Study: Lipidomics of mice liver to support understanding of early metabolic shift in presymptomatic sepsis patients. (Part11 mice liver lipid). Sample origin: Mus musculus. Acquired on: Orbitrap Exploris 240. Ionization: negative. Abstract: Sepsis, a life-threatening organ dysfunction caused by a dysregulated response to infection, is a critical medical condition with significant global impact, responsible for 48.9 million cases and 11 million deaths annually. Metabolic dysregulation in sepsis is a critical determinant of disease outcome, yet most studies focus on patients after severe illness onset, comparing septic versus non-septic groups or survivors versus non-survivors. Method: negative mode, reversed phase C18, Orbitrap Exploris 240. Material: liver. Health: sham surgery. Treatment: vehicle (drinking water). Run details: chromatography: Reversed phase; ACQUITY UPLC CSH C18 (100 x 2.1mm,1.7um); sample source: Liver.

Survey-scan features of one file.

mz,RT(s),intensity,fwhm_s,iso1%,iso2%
229.874,618,1.4e5,16,-,-
263.889,618,1.0e5,11,-,-
231.918,618,1.0e5,11,-,-
212.911,618,8.7e4,9,-,-
736.528,618,8.5e4,8,-,-
303.939,618,8.2e4,9,-,-
209.834,618,8.2e4,10,-,-
440.888,618,2.1e5,12,-,-
372.901,618,1.8e5,11,-,-
917.185,619,2.2e5,6,77,66
502.137,619,1.6e5,13,30,63
502.859,619,9.3e4,11,-,-
494.106,619,9.1e4,11,-,-
274.960,619,8.9e4,11,-,-
492.109,620,1.1e5,9,-,-
1021.199,620,8.2e4,5,67,-
936.109,620,8.1e4,9,84,-
903.153,620,1.0e5,6,76,54
1028.461,620,8.6e4,8,-,-
894.484,621,9.2e4,4,-,-
491.359,622,2.0e5,18,-,-
1049.453,622,9.8e4,6,42,-
1016.492,622,9.0e4,8,-,-
892.606,622,2.7e5,11,60,-
1085.128,622,2.6e5,9,-,-
954.459,622,2.4e5,19,50,43
1033.474,622,2.3e5,18,-,-
948.508,622,2.2e5,16,-,-
1162.430,622,1.6e5,6,43,-
1095.444,622,1.5e5,19,-,-
996.502,622,1.4e5,18,-,-
982.462,622,1.4e5,17,49,-
908.467,622,1.3e5,5,73,-
986.473,622,1.1e5,8,44,-
1145.199,622,1.0e5,7,-,-
1038.425,622,8.4e4,5,-,-
886.484,623,3.8e5,17,-,-
1086.129,623,3.1e5,9,98,66
909.207,623,2.4e5,10,63,-
918.486,623,2.1e5,17,77,-
1027.455,623,2.0e5,16,-,-
978.495,623,1.7e5,14,60,-
970.439,623,1.5e5,18,-,-
875.147,623,1.0e5,9,-,-
277.184,623,9.1e4,17,-,-
1224.398,623,8.5e4,4,-,-
893.488,623,8.5e4,5,-,-
1087.423,623,8.1e4,6,-,-
817.156,624,4.2e5,9,82,67
907.208,624,3.5e5,8,-,-
965.196,624,2.4e5,10,-,-
966.195,624,2.4e5,10,75,52
421.226,624,2.2e5,16,-,-
461.116,624,1.5e5,7,-,-
727.107,624,1.4e5,8,-,-
949.458,624,1.1e5,5,-,-
1058.473,624,1.1e5,3,-,-
865.509,624,4.5e5,15,-,-
888.468,624,1.4e5,7,66,-
957.465,624,1.3e5,16,56,-
829.535,625,2.9e5,13,56,-
914.472,625,2.5e5,14,-,-
887.487,625,1.8e5,18,-,-
866.463,625,1.5e5,12,-,-
930.520,625,1.3e5,14,-,-
827.498,625,1.3e5,16,-,-
942.565,625,1.2e5,14,-,-
729.107,625,1.1e5,10,-,-
922.463,625,9.3e4,7,-,-
924.456,625,9.1e4,5,-,-
898.503,626,5.1e5,14,25,-
389.094,626,3.4e5,9,33,-
908.208,626,2.8e5,8,-,-
1151.130,626,1.3e5,14,-,-
1174.151,626,1.2e5,15,-,-
997.504,626,9.1e4,9,-,-
927.382,626,8.4e4,6,-,-
880.520,626,5.0e5,15,70,44
225.025,626,4.7e5,9,-,-
900.521,626,4.4e5,14,53,-
298.047,626,2.6e5,9,-,-
912.470,626,2.3e5,14,-,-
866.511,626,1.6e5,14,-,-
789.145,626,1.1e5,8,-,-
1111.105,626,9.3e4,9,-,-
818.590,626,8.9e4,7,-,-
837.535,627,1.9e5,12,-,-
1010.477,627,1.3e5,16,-,-
803.197,627,1.3e5,10,-,-
299.044,627,1.2e5,8,-,-
1011.201,627,1.2e5,7,-,-
241.063,627,9.6e4,10,-,-
1053.249,628,3.5e5,14,-,-
904.520,628,2.0e5,16,-,-
852.514,628,1.8e5,16,-,-
1051.249,628,4.8e5,12,-,-
911.465,628,2.2e5,16,-,-
948.456,628,1.5e5,17,-,-
1123.136,628,1.3e5,13,-,-
916.469,628,1.2e5,16,-,-
227.495,628,1.0e5,9,-,-
203.087,629,4.0e5,12,-,-
203.074,629,2.2e5,11,-,-
201.071,629,2.1e5,9,-,-
1026.110,629,1.8e5,7,90,-
920.464,629,1.6e5,5,-,-
744.546,629,1.4e5,12,-,-
949.511,629,1.4e5,17,-,-
1039.230,629,1.3e5,9,-,-
1038.231,629,1.3e5,11,-,-
1150.129,629,1.3e5,12,-,-
223.021,629,1.1e5,9,-,-
729.179,629,9.1e4,7,-,-
1030.473,629,9.0e4,7,-,-
851.511,630,4.5e5,16,-,-
766.467,630,4.0e5,10,-,-
980.458,630,2.1e5,10,-,-
953.471,630,1.9e5,12,-,-
913.479,630,1.7e5,16,-,-
1121.135,630,1.2e5,16,-,-
1052.250,630,4.4e5,14,-,-
1153.131,630,1.7e5,14,102,-
1175.153,630,1.2e5,8,-,-
1138.141,630,9.9e4,3,85,-
1127.175,631,3.8e5,16,-,-
343.994,631,2.1e5,18,-,-
956.454,631,8.9e4,11,-,-
596.102,631,8.8e4,8,-,-
1118.138,632,5.0e5,9,-,-
1022.218,632,1.6e5,12,-,-
915.473,632,1.6e5,15,-,-
981.465,632,1.5e5,18,-,-
1162.431,632,1.5e5,8,-,-
1025.442,632,1.4e5,13,-,-
1040.229,632,1.1e5,8,-,-
888.468,632,9.8e4,7,-,-
1034.476,632,9.4e4,7,-,-
826.495,632,3.1e5,17,-,-
1054.247,632,2.2e5,14,68,-
1152.132,632,1.7e5,12,-,-
1176.152,632,1.2e5,14,-,-
1156.132,632,1.1e5,14,-,-
958.470,632,1.0e5,3,-,-
810.526,632,8.7e4,7,-,-
1026.449,633,4.0e5,18,-,-
1032.471,633,3.9e5,20,-,-
1128.175,633,2.5e5,7,-,-
970.501,633,2.5e5,9,85,-
1094.441,633,2.3e5,11,-,-
1164.122,633,1.6e5,16,-,-
1050.253,633,1.2e5,12,-,-
1139.231,633,1.0e5,11,109,101
908.467,633,9.3e4,11,-,-
1119.138,633,2.9e5,16,52,-
892.485,633,2.0e5,8,35,41
595.101,633,1.6e5,7,-,-
1028.459,633,9.6e4,8,-,-
986.474,633,8.1e4,9,-,-
1084.415,633,8.0e4,6,-,-
1166.122,634,2.2e5,7,59,48
1145.199,634,2.1e5,7,102,93
1100.459,634,1.5e5,20,48,-
922.513,634,1.4e5,10,-,-
1022.448,634,1.2e5,14,65,46
1048.444,634,1.2e5,18,-,-
1230.418,634,8.8e4,6,-,-
1100.213,635,4.4e5,11,43,18
1165.123,635,1.6e5,9,-,-
1163.434,635,8.9e4,6,41,-
1070.218,635,8.9e4,5,-,-
1078.463,635,8.7e4,5,-,-
1104.112,635,4.6e5,18,87,-
971.444,635,8.4e4,7,61,-
860.541,636,2.4e5,9,49,16
990.501,636,8.7e4,9,-,-
1012.201,636,8.6e4,8,86,39
967.193,637,1.1e5,16,-,-
864.612,637,1.0e5,11,50,-
893.155,638,1.4e5,12,-,-
894.156,638,1.4e5,11,79,49
584.526,639,1.6e5,11,43,-
574.497,640,8.2e4,9,-,-
804.557,644,9.9e4,12,51,-
868.606,645,9.6e4,13,-,-
219.845,649,4.8e5,153,-,-
221.842,649,3.3e5,153,-,-
764.580,649,1.2e5,14,47,-
776.340,650,4.4e5,10,-,-
786.369,650,2.3e5,11,-,-
799.346,650,1.0e5,10,47,65
313.054,650,8.5e4,58,-,-
705.512,650,2.7e5,9,40,12
821.480,651,1.1e5,9,45,-
778.338,652,4.2e5,11,43,41
788.367,652,1.6e5,11,55,25
787.373,652,1.4e5,10,-,-
229.874,652,1.4e5,21,-,-
940.484,652,5.3e5,12,50,-
777.473,652,4.7e5,10,50,16
773.499,652,2.8e5,10,44,15
880.606,652,2.4e5,12,62,22
777.344,652,1.9e5,9,-,-
862.486,652,1.6e5,11,50,-
743.139,652,1.3e5,10,74,56
1487.090,652,1.2e5,8,-,-
1003.458,652,1.1e5,10,-,-
491.359,652,1.1e5,14,-,-
857.526,652,9.4e4,11,49,-
878.513,653,4.6e5,13,-,-
1008.470,653,2.5e5,12,47,20
812.532,653,2.1e5,11,21,-
826.500,653,1.5e5,13,-,-
1076.458,653,1.3e5,12,-,-
306.937,653,1.2e5,38,-,-
841.510,653,1.1e5,11,30,-
924.508,653,9.5e4,11,56,42
818.591,654,3.1e5,15,48,-
494.106,654,1.1e5,36,-,-
868.485,654,1.1e5,13,-,-
876.520,654,8.8e4,10,49,-
565.281,654,8.2e4,29,-,-
215.868,654,2.3e5,33,-,-
1002.454,654,1.8e5,12,-,-
1070.441,654,1.7e5,11,57,22
239.949,654,1.6e5,15,-,-
217.866,654,1.4e5,38,-,-
212.911,654,1.4e5,17,-,-
225.897,654,1.2e5,13,-,-
1486.085,654,1.2e5,9,-,-
1138.430,654,1.0e5,13,-,-
263.889,654,8.6e4,154,-,-
346.018,655,4.3e5,18,-,-
494.245,655,2.7e5,17,21,-
800.497,655,2.7e5,12,47,37
840.507,655,2.4e5,11,-,-
879.516,655,2.3e5,12,-,-
924.594,655,2.2e5,13,62,-
228.960,655,1.9e5,45,-,-
904.510,655,1.8e5,12,50,-
502.138,655,1.6e5,33,-,-
254.957,655,1.5e5,42,-,-
946.501,655,1.4e5,13,68,-
229.920,655,1.3e5,46,-,-
930.456,655,1.3e5,13,52,-
512.166,655,1.2e5,14,-,-
986.564,655,1.2e5,12,62,-
894.487,655,1.1e5,12,-,-
942.489,655,8.5e4,12,-,-
252.997,656,2.2e5,20,-,-
607.328,656,1.7e5,31,39,-
204.974,656,1.6e5,150,-,-
271.007,656,1.5e5,36,-,-
827.512,656,1.4e5,13,46,-
953.122,656,8.9e4,10,94,90
465.247,656,8.4e4,15,-,-
1073.166,656,1.0e5,9,75,37
1072.167,656,9.0e4,11,-,-
956.457,656,8.1e4,13,-,-
972.497,656,8.0e4,14,55,-
504.135,657,1.2e5,19,27,-
261.892,658,1.3e5,49,-,-
492.109,658,1.3e5,43,27,-
308.907,658,9.1e4,155,-,-
1071.166,658,1.0e5,10,-,-
274.960,658,9.6e4,20,-,-
255.822,660,1.4e5,154,-,-
842.530,660,1.1e5,11,56,-
231.918,660,9.0e4,53,-,-
769.557,660,2.3e5,12,25,-
257.819,662,1.4e5,154,-,-
205.840,662,2.9e5,117,-,-
791.599,664,9.3e4,16,31,-
790.596,666,1.8e5,17,-,-
1025.161,667,1.7e5,26,95,-
207.837,670,3.0e5,116,-,-
235.926,670,1.8e5,5,-,-
209.834,670,1.1e5,95,-,-
228.846,670,8.4e4,86,-,-
242.898,670,8.0e4,89,-,-
804.554,670,4.2e5,11,54,14
844.607,672,1.2e5,14,50,-
868.607,673,4.2e5,12,50,15
988.046,681,1.2e5,9,60,45
986.049,681,8.0e4,11,89,-
977.153,682,1.8e5,11,99,78
743.139,683,1.7e5,10,60,47
840.611,690,9.0e4,13,-,-
780.554,693,3.6e5,14,-,-
800.341,694,1.5e5,10,46,93
781.558,695,1.8e5,13,33,-
802.560,696,9.8e4,3,53,-
854.590,696,9.0e4,3,-,-
804.576,696,7.9e4,3,-,-
844.607,700,5.6e5,15,50,15
792.554,702,4.3e5,11,49,15
836.541,704,1.2e5,11,40,-
1027.161,705,9.8e4,19,-,-
882.622,712,1.6e5,14,-,-
818.531,714,1.1e5,13,51,-
883.626,715,9.7e4,12,35,-
303.939,716,8.3e4,71,-,-
830.646,718,1.7e5,15,34,-
906.622,718,1.2e5,11,60,21
803.628,720,3.7e5,15,53,18
829.644,720,3.4e5,14,-,-
776.559,720,1.3e5,14,-,-
816.612,722,8.4e4,13,59,-
1013.199,722,1.5e5,13,73,45
1080.191,722,9.4e4,10,70,54
848.543,723,1.1e5,13,51,24
1128.171,723,9.7e4,11,86,53
1011.200,724,1.8e5,11,93,-
1127.169,725,9.3e4,12,-,-
806.592,727,3.1e5,13,44,-
1026.163,729,1.4e5,14,-,-
1025.162,731,1.3e5,14,-,-
1027.161,731,1.2e5,15,-,-
726.544,747,1.8e5,13,47,-
923.645,747,7.9e4,12,-,-
341.049,748,3.7e5,155,13,-
1046.124,748,3.7e5,12,-,-
1044.127,748,2.7e5,12,89,-
1048.124,748,1.8e5,12,-,-
1056.155,748,1.4e5,11,57,39
1036.095,748,1.3e5,12,93,70
1055.157,748,1.2e5,12,-,-
1034.097,748,8.2e4,14,-,-
752.559,749,1.0e5,11,48,-
776.341,749,1.2e5,11,45,94
1008.236,749,9.2e4,9,-,-
855.659,750,4.8e5,14,53,16
1049.123,750,1.0e5,12,-,-
757.558,750,9.4e4,12,35,-
1025.162,750,8.0e4,12,89,-
962.564,751,1.4e5,15,68,26
901.597,751,1.3e5,17,39,-
203.087,751,1.1e5,14,-,-
777.473,751,1.1e5,10,44,-
1009.234,751,1.0e5,9,62,27
1030.551,751,1.0e5,13,59,26
1054.157,751,1.5e5,13,-,-
968.580,751,9.6e4,14,-,-
1047.125,752,2.1e5,13,-,-
434.872,752,1.6e5,133,-,-
1007.236,752,1.2e5,10,-,-
900.594,753,2.8e5,16,-,-
756.554,753,1.9e5,13,-,-
829.643,753,1.7e5,14,67,16
1028.191,761,1.2e5,11,-,-
1100.090,762,8.6e4,12,105,-
1103.087,762,8.5e4,9,-,-
1092.058,762,8.2e4,12,-,-
1003.170,763,2.3e5,13,-,-
1081.172,763,3.2e5,13,-,-
1083.164,763,2.6e5,12,-,-
1001.172,763,1.8e5,12,96,-
1005.169,763,1.3e5,11,42,37
1085.163,763,8.1e4,13,-,-
1011.200,764,2.8e5,11,93,87
1030.191,764,8.8e4,12,-,-
1079.188,764,2.2e5,13,90,-
794.570,765,3.8e5,13,53,18
1004.170,765,1.4e5,13,-,-
239.949,765,1.1e5,3,-,-
1102.087,765,1.1e5,11,-,-
220.814,765,8.3e4,32,-,-
1093.059,765,8.1e4,11,-,-
1084.164,766,1.5e5,12,-,-
288.936,768,2.9e5,171,-,-
502.859,770,1.4e5,154,-,-
818.570,770,1.3e5,13,61,24
610.541,772,2.4e5,13,45,10
600.513,772,1.2e5,11,41,36
882.622,774,2.1e5,17,52,-
1082.169,780,2.9e5,9,-,-
1084.163,780,1.6e5,8,58,29
1102.087,780,1.1e5,7,80,56
1100.089,780,9.7e4,8,103,-
321.904,781,1.1e5,132,-,-
1083.165,782,2.6e5,9,-,-
1081.173,782,3.5e5,10,-,-
1001.171,782,2.4e5,7,97,-
1028.191,782,2.3e5,7,91,92
728.560,782,1.5e5,10,-,-
1003.170,783,2.8e5,7,63,48
1079.188,784,3.1e5,7,-,-
875.145,784,2.7e5,8,-,-
878.143,784,1.6e5,5,37,-
893.155,784,1.0e5,10,-,-
749.499,785,4.1e5,5,41,13
753.474,786,4.8e5,5,45,14
762.369,786,3.2e5,5,37,74
607.328,786,1.9e5,8,-,-
680.516,786,1.7e5,6,-,-
775.347,786,1.5e5,6,42,62
797.481,786,1.5e5,5,45,-
421.226,786,1.2e5,11,-,-
212.911,786,1.0e5,11,-,-
1116.210,786,1.8e5,4,108,63
671.484,786,1.2e5,5,62,47
